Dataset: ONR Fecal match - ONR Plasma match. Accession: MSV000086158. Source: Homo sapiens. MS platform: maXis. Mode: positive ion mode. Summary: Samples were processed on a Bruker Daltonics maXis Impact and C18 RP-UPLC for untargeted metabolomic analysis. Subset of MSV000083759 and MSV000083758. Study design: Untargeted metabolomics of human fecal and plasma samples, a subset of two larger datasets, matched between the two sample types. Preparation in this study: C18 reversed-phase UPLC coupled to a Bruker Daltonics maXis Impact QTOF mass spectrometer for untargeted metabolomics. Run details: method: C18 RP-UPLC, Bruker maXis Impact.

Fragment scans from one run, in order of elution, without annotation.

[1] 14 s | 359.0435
strong (>30%): 269.049 359.043 301.039 199.992
medium (5-30%): 204.024 255.033 132.003 257.049 146.019 270.052 315.053 226.007 189.061 243.033 175.046
weak (<5%): 271.062 287.060 283.028

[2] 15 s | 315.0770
strong (>30%): 315.077
medium (5-30%): 182.041 257.072
weak (<5%): 239.062 80.946 154.009 132.064 164.928 258.076 211.068 183.045 156.025 138.051 160.060 256.064 156.932 124.035 137.105

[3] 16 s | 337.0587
strong (>30%): 337.058 204.022 279.054 132.002 146.018 203.075
medium (5-30%): 178.007 175.044 233.048 138.051 261.044 217.054 221.049 160.033 280.057 247.063 235.065 189.060

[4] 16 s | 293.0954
strong (>30%): 132.064 160.059
medium (5-30%): 114.054 86.059 102.054 133.067
weak (<5%): 88.039 74.059

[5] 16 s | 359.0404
strong (>30%): 269.046 359.039 301.037 199.989 255.030
medium (5-30%): 132.001 204.022 257.048 146.017 315.051 226.003 160.033 126.973 287.056 243.029 271.058 270.050 178.008

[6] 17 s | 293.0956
strong (>30%): 132.064 160.059
medium (5-30%): 114.054 86.059 88.038 102.054 133.068
weak (<5%): 74.059

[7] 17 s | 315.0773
strong (>30%): 315.077
medium (5-30%): 182.041 257.072
weak (<5%): 239.062 154.010 132.065 183.045 258.076 156.025 160.058 138.051 211.067 256.063 137.104 124.036 166.071 114.055

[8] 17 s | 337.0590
strong (>30%): 337.058 279.053 204.022 132.002 146.018 203.075 178.008
medium (5-30%): 175.044 233.050 231.054 317.053 221.048 261.044 138.049 160.033 289.058 221.084 217.055

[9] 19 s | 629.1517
strong (>30%): 337.062
medium (5-30%): 338.066 315.080 160.061 293.101
weak (<5%): 331.047

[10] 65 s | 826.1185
strong (>30%): 622.028 188.071
medium (5-30%): 205.097 623.030 249.059 189.076 146.060
weak (<5%): 206.101

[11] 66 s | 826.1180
strong (>30%): 622.030 188.071
medium (5-30%): 623.036 205.099 249.062
weak (<5%): 189.072

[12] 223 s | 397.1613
strong (>30%): 397.161
medium (5-30%): 361.186
weak (<5%): 362.183 395.227

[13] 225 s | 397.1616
strong (>30%): 397.161
medium (5-30%): 361.184

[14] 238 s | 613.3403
strong (>30%): 613.341

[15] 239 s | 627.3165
strong (>30%): 627.322 624.034
medium (5-30%): 625.042 569.318 542.024

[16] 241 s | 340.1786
strong (>30%): 340.175 339.235

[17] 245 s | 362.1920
strong (>30%): 362.192

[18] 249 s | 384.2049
strong (>30%): 384.204 384.703
medium (5-30%): 383.169

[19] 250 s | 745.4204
strong (>30%): 745.418
weak (<5%): 743.351

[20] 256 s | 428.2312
strong (>30%): 428.229
weak (<5%): 133.084 425.724 90.978 205.090

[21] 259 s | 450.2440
strong (>30%): 450.244
medium (5-30%): 447.234
weak (<5%): 436.262 447.745 89.061 262.121 249.111 133.085

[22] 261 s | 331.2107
strong (>30%): 331.209
medium (5-30%): 329.192 255.120
weak (<5%): 135.068 214.110

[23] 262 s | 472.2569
strong (>30%): 472.258
medium (5-30%): 469.248 89.061 290.213
weak (<5%): 442.202 277.101 469.754

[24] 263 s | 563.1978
strong (>30%): 563.199
medium (5-30%): 527.227
weak (<5%): 529.218 528.226 352.103 491.249

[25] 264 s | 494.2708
strong (>30%): 494.269
medium (5-30%): 491.162 492.299
weak (<5%): 491.272 492.164 491.763 455.178 177.111 133.088 90.980 320.127 89.060 476.265 259.116

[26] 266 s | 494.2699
strong (>30%): 491.159 494.268
medium (5-30%): 492.160 332.221 492.301
weak (<5%): 491.105 491.770 491.276

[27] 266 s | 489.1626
strong (>30%): 489.162
medium (5-30%): 453.187
weak (<5%): 455.180 385.057 355.050 487.257 486.232

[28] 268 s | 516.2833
strong (>30%): 516.282
weak (<5%): 514.289 513.299 133.088 333.065 385.048

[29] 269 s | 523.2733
strong (>30%): 523.273
weak (<5%): 144.076 214.914

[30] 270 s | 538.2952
strong (>30%): 538.295
weak (<5%): 535.286 133.085 144.076 535.781 154.931 177.115 536.287 262.129

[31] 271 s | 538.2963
strong (>30%): 538.295
weak (<5%): 89.059 535.281

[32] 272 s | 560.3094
strong (>30%): 560.309
weak (<5%): 133.086 387.211 144.079 557.807 188.104 199.020 89.061 557.287

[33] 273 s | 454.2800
strong (>30%): 454.280 290.211
medium (5-30%): 291.214 308.228
weak (<5%): 436.268 452.268 272.204 206.930 309.220 432.224

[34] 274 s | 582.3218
strong (>30%): 582.323
weak (<5%): 580.314 177.110 579.821 89.061 579.315

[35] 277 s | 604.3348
strong (>30%): 604.336
weak (<5%): 601.309 200.956 601.836 177.118 133.087 89.060

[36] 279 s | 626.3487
strong (>30%): 623.033 626.349
medium (5-30%): 624.035 541.007 622.031
weak (<5%): 559.022 540.011 477.990

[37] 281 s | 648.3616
strong (>30%): 648.360
medium (5-30%): 133.086 645.341 646.364
weak (<5%): 470.292

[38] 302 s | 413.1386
strong (>30%): 142.939
medium (5-30%): 253.194 144.934 145.102 271.208
weak (<5%): 160.951 213.166 121.098

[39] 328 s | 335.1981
strong (>30%): 105.070 335.199
medium (5-30%): 106.073 243.137
weak (<5%): 103.056 231.133 318.244 79.053

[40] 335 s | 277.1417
strong (>30%): 201.047 219.056
medium (5-30%): 277.145 202.049 84.959 173.052 194.940
weak (<5%): 171.036

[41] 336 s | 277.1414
strong (>30%): 201.046 219.056
medium (5-30%): 202.046 277.141 239.010
weak (<5%): 98.977 173.049

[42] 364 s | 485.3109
strong (>30%): 485.309
medium (5-30%): 483.291 137.770

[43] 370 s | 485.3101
strong (>30%): 485.309
medium (5-30%): 483.294
weak (<5%): 467.307

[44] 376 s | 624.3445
strong (>30%): 622.030
medium (5-30%): 540.005
weak (<5%): 477.989 558.018 255.212

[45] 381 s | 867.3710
strong (>30%): 453.168
medium (5-30%): 454.170 455.169 437.196

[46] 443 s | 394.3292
strong (>30%): 394.332
medium (5-30%): 392.316
weak (<5%): 327.180 311.192 329.198

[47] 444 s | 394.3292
strong (>30%): 394.329
medium (5-30%): 392.315 371.217

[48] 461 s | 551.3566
strong (>30%): 551.356
medium (5-30%): 465.241

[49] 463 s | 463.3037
strong (>30%): 463.302
medium (5-30%): 165.092 345.239
weak (<5%): 346.238 197.083 461.286

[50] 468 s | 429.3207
strong (>30%): 429.318
medium (5-30%): 311.294
weak (<5%): 187.056

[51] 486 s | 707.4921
strong (>30%): 707.493
medium (5-30%): 345.236 644.009 425.281

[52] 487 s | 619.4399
strong (>30%): 619.439 540.006 477.991
medium (5-30%): 558.019 393.974 475.998 455.987 331.955 413.979 415.975 541.006 351.961 289.946 287.950 559.014 352.949 317.214
weak (<5%): 478.977

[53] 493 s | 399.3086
strong (>30%): 399.308
medium (5-30%): 311.296 343.220 312.297

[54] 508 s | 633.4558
strong (>30%): 633.456
medium (5-30%): 519.268

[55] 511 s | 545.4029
strong (>30%): 545.402
weak (<5%): 511.339 335.182

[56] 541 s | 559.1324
strong (>30%): 559.131
weak (<5%): 357.067 301.208

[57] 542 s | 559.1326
strong (>30%): 559.130
medium (5-30%): 128.953
weak (<5%): 209.118 80.948

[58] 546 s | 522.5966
strong (>30%): 522.597

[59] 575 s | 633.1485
strong (>30%): 633.149
medium (5-30%): 357.070
weak (<5%): 356.070 355.069 223.062 285.012 287.005 373.109 73.045 358.069 301.061 341.019 227.041 268.996 267.004 286.010 283.050 299.063

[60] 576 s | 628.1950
strong (>30%): 355.072 223.064 356.071 285.010 299.063
medium (5-30%): 357.066 281.051 73.046 359.030 225.042 371.101 429.086 267.003 224.066 341.015 282.055 372.105 283.049

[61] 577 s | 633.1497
strong (>30%): 633.150
medium (5-30%): 357.069
weak (<5%): 356.072 355.070 80.946 223.064 224.061 283.268 300.801 361.026 631.460 311.297 359.022

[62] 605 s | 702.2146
strong (>30%): 355.071 429.090 223.066 299.062 359.026 356.071
medium (5-30%): 285.010 341.017 357.068 281.051 371.102 266.999 361.027 430.091 225.046 360.029 224.065 297.084

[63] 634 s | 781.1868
strong (>30%): 781.187
medium (5-30%): 355.073 356.071 357.069
weak (<5%): 299.064 281.051 358.070 359.033 371.104 373.105 431.085 223.065 224.063 360.033 285.007 429.086 343.019 361.024

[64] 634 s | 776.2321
strong (>30%): 355.069 299.063 359.028 371.101 223.065 356.072
medium (5-30%): 429.089 281.054 341.017 373.095 357.068 285.010 360.028 372.103 445.119 225.044 297.082 361.029

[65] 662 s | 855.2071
strong (>30%): 855.205
medium (5-30%): 355.071 356.072 357.071 299.063 359.028 223.066 371.100 372.103 301.059 358.069 360.029 430.090 285.012 429.085
weak (<5%): 373.099 431.089 341.027

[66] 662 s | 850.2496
strong (>30%): 355.071 371.102 356.071 299.062
medium (5-30%): 359.028 357.069 223.065 429.090 281.051 445.120 373.097 372.104 285.010 341.019 300.063 282.052 266.998 430.089

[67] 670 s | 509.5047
strong (>30%): 282.281 254.250
medium (5-30%): 255.251 226.216 281.295 299.306 253.265 283.284 271.275 507.325 509.506 310.309
weak (<5%): 243.242 181.085 209.076 193.084 272.278 197.079

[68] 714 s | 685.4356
strong (>30%): 685.436

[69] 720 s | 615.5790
strong (>30%): 615.581 559.519
medium (5-30%): 560.526
weak (<5%): 237.111 613.537 137.058 613.302 90.974 561.524 277.141 123.040 193.085 209.077 267.120 107.964 226.949 195.094 323.143

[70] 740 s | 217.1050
strong (>30%): 217.104
medium (5-30%): 80.947 176.108

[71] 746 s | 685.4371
strong (>30%): 685.435
medium (5-30%): 683.440 216.925 181.083 207.099 211.095
weak (<5%): 158.965 329.158 243.939 226.952 197.079 683.357 553.029 132.986 397.178 682.607

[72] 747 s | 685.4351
strong (>30%): 685.436
medium (5-30%): 216.921 683.635 267.118 255.120
weak (<5%): 223.096 209.082 283.119 683.442 226.952 285.071 195.098 683.293 158.966 177.086 253.108

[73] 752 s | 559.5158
strong (>30%): 559.518
medium (5-30%): 557.492 226.950 181.085 557.437
weak (<5%): 237.108 158.964 177.091 132.988 90.977 223.091 282.978 323.143

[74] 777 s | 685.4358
strong (>30%): 685.431
medium (5-30%): 158.964 226.954 137.058 238.112 162.997 683.444 253.106 311.143 179.066 247.091 216.925
weak (<5%): 90.977 175.034 193.082 177.086 243.939 283.104
